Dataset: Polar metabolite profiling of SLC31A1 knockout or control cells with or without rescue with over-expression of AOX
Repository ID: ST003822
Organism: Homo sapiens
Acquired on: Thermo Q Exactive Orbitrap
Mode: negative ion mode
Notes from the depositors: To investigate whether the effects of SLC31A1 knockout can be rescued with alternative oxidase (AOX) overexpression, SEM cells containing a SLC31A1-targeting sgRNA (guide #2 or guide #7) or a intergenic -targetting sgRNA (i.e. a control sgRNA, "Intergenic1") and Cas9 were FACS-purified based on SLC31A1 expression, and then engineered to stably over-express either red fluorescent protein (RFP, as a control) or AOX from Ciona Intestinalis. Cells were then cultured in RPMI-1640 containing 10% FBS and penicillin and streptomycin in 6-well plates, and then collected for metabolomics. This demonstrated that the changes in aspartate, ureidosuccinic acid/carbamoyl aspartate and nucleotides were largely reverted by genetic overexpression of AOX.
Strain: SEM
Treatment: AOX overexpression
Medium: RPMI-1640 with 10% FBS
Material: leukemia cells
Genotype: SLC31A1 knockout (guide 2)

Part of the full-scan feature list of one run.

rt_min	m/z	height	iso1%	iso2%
3.69	395.051	1.3e6	-	-
3.70	618.958	1.5e6	-	-
3.70	197.006	1.1e6	-	-
3.70	76.748	8.5e5	-	-
3.75	228.008	1.6e6	-	-
3.75	241.974	1.1e6	-	-
3.75	201.996	9.4e5	-	-
3.75	139.029	9.0e5	-	-
3.75	128.964	7.9e5	-	-
3.77	228.997	8.5e5	-	-
3.79	259.955	6.8e5	-	-
3.82	178.987	1.5e6	-	-
3.82	194.011	1.4e6	-	-
3.82	200.984	1.1e6	-	-
3.82	307.129	9.8e5	-	-
3.82	76.748	9.1e5	-	-
3.84	180.988	1.2e6	-	-
3.84	255.234	5.6e5	-	-
3.87	176.984	1.3e6	-	-
3.87	138.943	1.1e6	-	-
3.87	88.107	9.6e5	-	-
3.92	382.967	1.1e6	-	-
3.94	307.015	1.4e6	-	-
3.94	140.990	1.4e6	-	-
3.97	94.981	1.4e6	-	-
3.97	307.127	1.0e6	-	-
3.97	275.013	1.0e6	-	-
3.97	141.985	1.0e6	-	-
3.97	228.997	7.8e5	-	-
4.01	255.235	4.5e5	-	-
4.02	179.996	1.6e6	-	-
4.04	200.983	1.5e6	-	-
4.06	263.973	1.0e6	-	-
4.06	78.906	1.2e6	-	-
4.09	228.998	1.1e6	-	-
4.09	241.974	1.1e6	-	-
4.09	195.004	9.7e5	-	-
4.11	235.977	1.4e6	-	-
4.11	618.958	1.3e6	-	-
4.13	307.129	1.2e6	-	-
4.14	229.999	1.4e6	-	-
4.18	275.013	1.4e6	-	-
4.18	261.228	8.0e5	-	-
4.19	173.007	1.5e6	-	-
4.19	306.843	1.3e6	-	-
4.19	201.996	1.2e6	-	-
4.19	76.748	1.2e6	-	-
4.19	302.015	1.1e6	-	-
4.21	139.029	1.5e6	-	-
4.21	273.969	1.3e6	-	-
4.24	399.961	7.9e5	-	-
4.28	88.106	1.5e6	-	-
4.28	178.987	1.4e6	-	-
4.31	175.982	1.6e6	-	-
4.31	286.971	1.3e6	-	-
4.33	228.999	9.3e5	-	-
4.33	173.007	1.5e6	-	-
4.35	258.033	1.2e6	-	-
4.36	138.942	1.2e6	-	-
4.36	618.960	9.8e5	-	-
4.38	350.953	8.7e5	-	-
4.38	242.004	1.5e6	-	-
4.41	235.978	1.6e6	-	-
4.43	108.003	1.5e6	-	-
4.45	260.013	1.1e6	-	-
4.46	259.963	1.6e6	-	-
4.46	275.013	1.5e6	-	-
4.48	228.008	1.5e6	-	-
4.50	258.041	8.4e5	-	-
4.51	286.971	1.3e6	-	-
4.53	88.106	1.6e6	-	-
4.55	395.927	1.3e6	-	-
4.55	307.128	1.4e6	-	-
4.55	306.840	1.3e6	-	-
4.55	263.972	1.3e6	-	-
4.58	154.047	1.5e6	-	-
4.63	139.030	1.5e6	-	-
4.65	129.019	1.4e6	-	-
4.65	76.748	1.1e6	-	-
4.68	228.008	1.4e6	-	-
4.68	154.048	9.8e5	-	-
4.70	275.013	1.3e6	-	-
4.73	188.984	1.6e6	-	-
4.75	263.974	1.2e6	-	-
4.77	289.982	7.3e5	-	-
4.78	178.987	1.5e6	-	-
4.78	306.844	1.3e6	-	-
4.80	399.960	9.4e5	-	-
4.82	123.990	1.2e6	-	-
4.85	244.007	1.4e6	-	-
4.92	141.985	1.2e6	-	-
4.97	78.906	1.5e6	-	-
5.00	228.008	1.5e6	-	-
5.00	76.748	1.3e6	-	-
5.00	428.935	1.3e6	-	-
5.02	258.023	1.5e6	-	-
5.05	302.015	1.2e6	-	-
5.07	235.977	1.6e6	-	-
5.07	154.047	1.2e6	-	-
5.09	273.961	9.7e5	-	-
